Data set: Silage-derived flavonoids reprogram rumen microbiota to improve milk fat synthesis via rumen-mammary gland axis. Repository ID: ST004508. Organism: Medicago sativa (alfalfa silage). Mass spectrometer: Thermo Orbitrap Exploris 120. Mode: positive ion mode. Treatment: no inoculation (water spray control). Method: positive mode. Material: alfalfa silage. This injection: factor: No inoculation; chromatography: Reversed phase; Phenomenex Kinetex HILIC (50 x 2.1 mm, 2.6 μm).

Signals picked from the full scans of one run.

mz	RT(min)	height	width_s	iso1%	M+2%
608.243	5.13	2.8e6	3	-	-
925.642	5.13	2.7e6	3	61	28
698.417	5.13	2.6e6	3	48	-
693.363	5.13	2.2e6	5	53	-
569.476	5.13	2.1e6	3	35	-
903.660	5.13	1.7e6	3	-	-
606.283	5.13	1.4e6	3	-	-
372.346	5.13	1.3e6	3	-	-
585.428	5.14	4.8e6	5	38	-
566.461	5.14	3.0e6	3	48	-
521.404	5.14	2.1e6	3	38	-
634.486	5.14	1.4e6	3	-	-
543.386	5.15	5.6e6	2	35	-
116.070	5.15	5.6e6	2	-	-
629.403	5.15	3.4e6	2	30	-
538.431	5.15	3.3e6	3	36	-
128.143	5.15	1.8e6	6	-	-
212.201	5.15	1.5e6	3	-	-
247.242	5.15	6.6e6	4	22	-
565.244	5.15	6.3e6	3	32	-
881.616	5.15	4.4e6	2	45	-
425.341	5.15	3.9e6	3	29	-
904.494	5.15	2.5e6	5	-	-
568.423	5.15	2.3e6	5	-	-
859.634	5.15	2.3e6	3	27	-
226.216	5.15	1.5e6	3	-	-
385.309	5.15	1.5e6	4	-	-
904.697	5.15	1.3e6	3	64	-
420.347	5.16	3.9e6	2	29	-
669.496	5.16	1.6e6	2	75	-
599.409	5.16	1.2e6	4	-	-
610.576	5.17	5.7e6	2	41	-
837.591	5.17	5.3e6	3	45	13
593.309	5.17	4.7e6	3	43	-
583.414	5.17	4.4e6	4	-	-
567.420	5.17	3.5e6	5	-	-
499.360	5.17	2.6e6	3	30	-
689.334	5.17	1.4e6	2	-	-
587.505	5.17	1.4e6	7	38	-
661.540	5.17	1.4e6	2	-	-
163.123	5.17	1.3e6	4	-	-
547.420	5.17	9.2e6	2	33	-
228.196	5.17	8.4e6	2	14	-
429.373	5.17	7.2e6	3	43	14
600.417	5.17	5.5e6	2	-	-
815.608	5.17	5.0e6	2	35	-
601.423	5.17	3.9e6	3	24	-
349.310	5.17	3.9e6	2	-	-
653.182	5.17	3.8e6	2	-	-
903.490	5.17	3.5e6	5	-	-
887.568	5.17	3.2e6	2	56	18
673.588	5.17	3.1e6	2	-	-
141.102	5.17	3.0e6	8	-	-
144.102	5.17	2.8e6	4	-	-
677.334	5.17	2.7e6	1	-	-
593.514	5.17	2.6e6	3	52	-
562.519	5.17	2.6e6	3	-	-
565.281	5.17	2.6e6	2	-	-
493.389	5.17	2.2e6	3	-	-
903.561	5.17	2.0e6	3	51	-
293.211	5.17	2.0e6	7	-	-
522.436	5.17	1.8e6	3	-	-
487.378	5.17	1.8e6	3	-	-
539.265	5.17	1.6e6	2	-	-
567.260	5.17	1.6e6	2	-	-
582.407	5.17	1.6e6	2	-	-
365.305	5.17	1.5e6	3	-	-
771.582	5.18	5.4e6	2	-	-
579.296	5.18	4.1e6	2	38	-
437.374	5.18	2.9e6	1	-	-
503.394	5.18	2.6e6	2	-	-
575.467	5.18	2.4e6	2	34	-
619.291	5.18	2.3e6	2	-	-
427.358	5.18	1.6e6	3	-	-
495.405	5.18	1.5e6	3	-	-
585.377	5.18	1.4e6	3	-	-
384.347	5.18	1.2e6	3	-	-
548.452	5.18	7.2e6	3	34	-
749.391	5.18	4.7e6	2	41	-
520.422	5.18	4.2e6	3	37	-
860.669	5.18	2.6e6	3	58	-
456.441	5.18	2.3e6	4	33	-
816.642	5.19	5.3e6	2	45	-
361.310	5.19	3.0e6	3	30	-
133.943	5.19	2.3e6	2	-	-
809.539	5.19	1.9e6	2	56	-
1141.555	5.19	1.9e6	2	72	-
133.819	5.19	1.8e6	4	-	-
785.427	5.19	1.6e6	3	71	-
613.482	5.19	1.4e6	4	-	-
793.564	5.20	9.4e6	2	47	10
520.244	5.20	3.7e6	2	39	-
557.252	5.20	2.6e6	3	-	-
552.433	5.20	2.3e6	5	-	-
727.556	5.20	2.1e6	4	-	-
1068.522	5.20	1.5e6	2	-	-
772.616	5.20	6.0e6	2	43	-
765.512	5.20	2.5e6	2	-	-
118.838	5.20	2.5e6	3	-	-
118.950	5.20	1.7e6	2	-	-
481.350	5.20	1.3e6	2	-	-
643.288	5.21	1.7e6	2	-	-
620.300	5.22	5.7e6	3	-	-
728.590	5.23	6.8e6	3	41	-
683.528	5.23	2.4e6	4	-	-
721.488	5.23	1.7e6	3	-	-
684.563	5.24	6.9e6	3	47	14
607.328	5.24	2.6e6	3	39	-
830.620	5.24	1.7e6	2	43	-
143.971	5.24	1.4e6	4	-	-
726.571	5.24	1.3e6	3	-	-
682.549	5.24	1.8e6	2	-	-
494.399	5.25	1.9e6	2	-	-
270.279	5.25	1.9e6	2	-	-
384.326	5.25	1.6e6	2	-	-
639.503	5.26	5.2e6	3	32	-
786.594	5.26	2.4e6	3	43	-
411.326	5.26	2.1e6	3	-	-
579.294	5.26	2.0e6	3	37	-
713.331	5.26	1.9e6	3	50	-
409.383	5.26	1.9e6	4	-	-
296.237	5.26	1.6e6	3	-	-
566.410	5.26	1.5e6	2	-	-
415.342	5.26	1.2e6	2	-	-
749.425	5.26	1.2e6	3	44	-
509.345	5.26	1.2e6	2	-	-
617.460	5.26	8.9e6	3	41	7
732.561	5.26	6.9e6	4	41	14
640.536	5.26	5.9e6	3	36	11
334.310	5.26	5.7e6	3	23	-
132.102	5.26	4.5e6	8	9	-
863.494	5.26	3.3e6	3	71	29
775.407	5.26	2.6e6	5	53	-
501.395	5.26	1.8e6	3	42	-
296.295	5.26	1.5e6	2	-	-
342.300	5.26	1.3e6	2	-	-
595.477	5.27	7.0e6	2	39	8
367.320	5.27	1.6e6	3	-	-
747.524	5.27	1.4e6	3	47	-
567.420	5.28	9.0e6	7	-	-
742.568	5.28	3.3e6	3	52	-
747.410	5.28	1.7e6	3	42	-
745.397	5.29	2.2e6	6	53	-
557.455	5.29	2.0e6	4	38	-
533.414	5.29	1.7e6	3	49	-
363.326	5.29	1.5e6	3	-	-
463.378	5.29	1.3e6	4	-	-
573.432	5.29	8.1e6	3	32	7
596.510	5.29	6.1e6	3	44	-
351.326	5.29	2.4e6	3	-	-
574.484	5.29	2.0e6	6	-	-
703.496	5.29	1.8e6	3	40	-
681.514	5.29	1.3e6	3	42	-
387.325	5.29	1.3e6	3	-	-
749.391	5.29	1.2e6	2	43	-
698.541	5.30	5.1e6	3	43	-
887.495	5.30	2.0e6	7	59	-
537.411	5.30	1.2e6	5	50	-
422.363	5.31	1.6e6	4	-	-
90.055	5.31	1.3e6	9	-	-
665.334	5.31	1.3e6	4	44	-
77.483	5.31	1.7e6	2	-	-
561.485	5.31	1.6e6	13	-	-
529.408	5.32	9.9e6	3	33	-
552.482	5.32	9.8e6	3	30	6
507.425	5.32	7.8e6	3	27	-
654.515	5.32	7.8e6	3	42	-
380.316	5.32	7.3e6	4	29	-
659.469	5.32	3.4e6	3	35	-
550.415	5.32	3.1e6	5	-	-
682.548	5.32	2.4e6	2	40	-
487.377	5.32	2.1e6	4	37	-
637.489	5.32	2.0e6	2	37	-
550.466	5.32	1.2e6	3	-	-
1036.773	5.32	1.2e6	2	59	-
77.483	5.32	2.6e6	2	-	-
992.746	5.33	1.7e6	2	60	-
610.489	5.34	9.0e6	3	32	-
463.399	5.34	7.3e6	3	28	-
141.102	5.34	6.1e6	18	-	-
709.339	5.34	4.3e6	2	47	-
615.444	5.34	4.0e6	3	32	-
577.281	5.34	4.0e6	3	37	-
845.484	5.34	3.9e6	4	46	-
585.430	5.34	3.7e6	8	45	-
801.422	5.34	3.6e6	3	55	-
638.520	5.34	2.7e6	3	45	-
785.427	5.34	1.9e6	5	53	-
931.520	5.34	1.9e6	6	69	-
534.258	5.34	1.6e6	4	-	-
677.370	5.34	1.5e6	3	-	-
506.442	5.34	1.4e6	2	-	-
443.295	5.34	1.4e6	5	-	-
426.268	5.34	7.5e6	3	28	-
413.341	5.34	4.9e6	3	33	-
609.488	5.34	4.2e6	3	-	-
379.321	5.34	2.4e6	4	-	-
885.480	5.34	2.3e6	4	58	-
411.326	5.34	2.0e6	3	-	-
948.719	5.34	1.9e6	3	64	-
